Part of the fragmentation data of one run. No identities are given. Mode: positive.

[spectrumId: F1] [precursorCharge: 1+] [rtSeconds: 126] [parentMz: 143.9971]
#Peak m/z;Abundance
84.9599;100
100.1122;16
102.9704;14
114.1154;12
120.9811;4
121.9663;4
$$$$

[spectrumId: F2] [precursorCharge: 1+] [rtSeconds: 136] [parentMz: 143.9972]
#Peak m/z;Abundance
84.9599;100
100.1122;20
102.9704;13
114.1154;13
121.9664;6
$$$$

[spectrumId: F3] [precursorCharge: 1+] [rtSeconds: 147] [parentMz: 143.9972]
#Peak m/z;Abundance
84.9599;100
100.1122;27
102.9705;15
114.1155;20
121.9665;6
$$$$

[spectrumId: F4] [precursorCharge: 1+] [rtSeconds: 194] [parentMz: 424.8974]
#Peak m/z;Abundance
80.8794;5
89.8594;5
90.9767;100
220.9348;54
288.9226;45
291.0282;8
$$$$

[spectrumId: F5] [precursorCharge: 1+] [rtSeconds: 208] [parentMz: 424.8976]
#Peak m/z;Abundance
80.9481;8
82.9054;4
83.0041;4
90.9768;100
91.8875;5
99.9189;5
220.9347;53
247.9976;5
278.9514;5
280.2123;4
288.9222;32
$$$$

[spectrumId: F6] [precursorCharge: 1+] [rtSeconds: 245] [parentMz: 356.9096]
#Peak m/z;Abundance
80.9481;4
90.9768;100
220.9348;61
288.9218;30
$$$$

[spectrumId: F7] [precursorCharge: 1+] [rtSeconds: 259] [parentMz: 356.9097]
#Peak m/z;Abundance
90.9767;100
91.8909;6
220.9348;58
288.9221;21
$$$$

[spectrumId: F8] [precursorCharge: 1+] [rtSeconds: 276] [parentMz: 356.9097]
#Peak m/z;Abundance
80.9481;5
90.9767;100
220.9347;62
288.9221;31
$$$$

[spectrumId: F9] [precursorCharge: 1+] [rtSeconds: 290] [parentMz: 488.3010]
#Peak m/z;Abundance
74.0968;100
75.1005;5
80.9482;13
90.9768;16
99.8834;4
114.9565;4
146.1411;4
216.9232;9
257.9883;5
335.9684;5
$$$$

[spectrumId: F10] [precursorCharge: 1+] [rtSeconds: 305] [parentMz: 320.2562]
#Peak m/z;Abundance
64.9779;11
67.9203;6
80.9481;27
90.9769;7
91.8904;9
91.8929;13
136.1174;7
199.1697;23
232.0268;8
247.1824;7
284.8180;7
320.2559;100
$$$$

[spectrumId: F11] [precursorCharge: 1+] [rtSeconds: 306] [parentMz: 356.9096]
#Peak m/z;Abundance
90.9767;100
220.9348;70
288.9216;22
$$$$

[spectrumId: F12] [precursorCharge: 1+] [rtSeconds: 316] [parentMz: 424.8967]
#Peak m/z;Abundance
80.9482;4
82.9450;4
89.0598;5
90.9767;100
91.8907;4
220.9348;60
288.9218;43
$$$$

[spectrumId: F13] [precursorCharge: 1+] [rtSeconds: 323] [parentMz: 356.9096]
#Peak m/z;Abundance
80.9482;6
90.9768;100
91.8925;5
116.0529;6
220.9348;74
288.9221;36
$$$$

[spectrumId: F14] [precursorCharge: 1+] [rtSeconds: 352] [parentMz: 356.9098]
#Peak m/z;Abundance
90.9768;100
220.9347;55
288.9221;25
$$$$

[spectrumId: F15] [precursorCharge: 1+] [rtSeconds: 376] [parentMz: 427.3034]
#Peak m/z;Abundance
77.9442;4
80.9481;4
90.9767;24
91.8905;5
91.8928;5
96.9217;5
152.9574;5
173.9127;5
190.9028;5
235.9220;5
239.2300;5
272.9171;5
346.4189;5
427.3031;100
$$$$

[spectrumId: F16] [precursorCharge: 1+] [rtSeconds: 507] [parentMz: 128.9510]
#Peak m/z;Abundance
77.9990;17
86.0066;6
87.0042;100
88.9527;6
96.0094;7
113.9639;49
$$$$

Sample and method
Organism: Homo sapiens
MS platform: Q Exactive
Study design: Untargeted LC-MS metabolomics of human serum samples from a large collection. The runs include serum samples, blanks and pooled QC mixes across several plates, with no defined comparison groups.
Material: serum
Title: U19 T1000 Serum Untargeted Metabolomics
Repository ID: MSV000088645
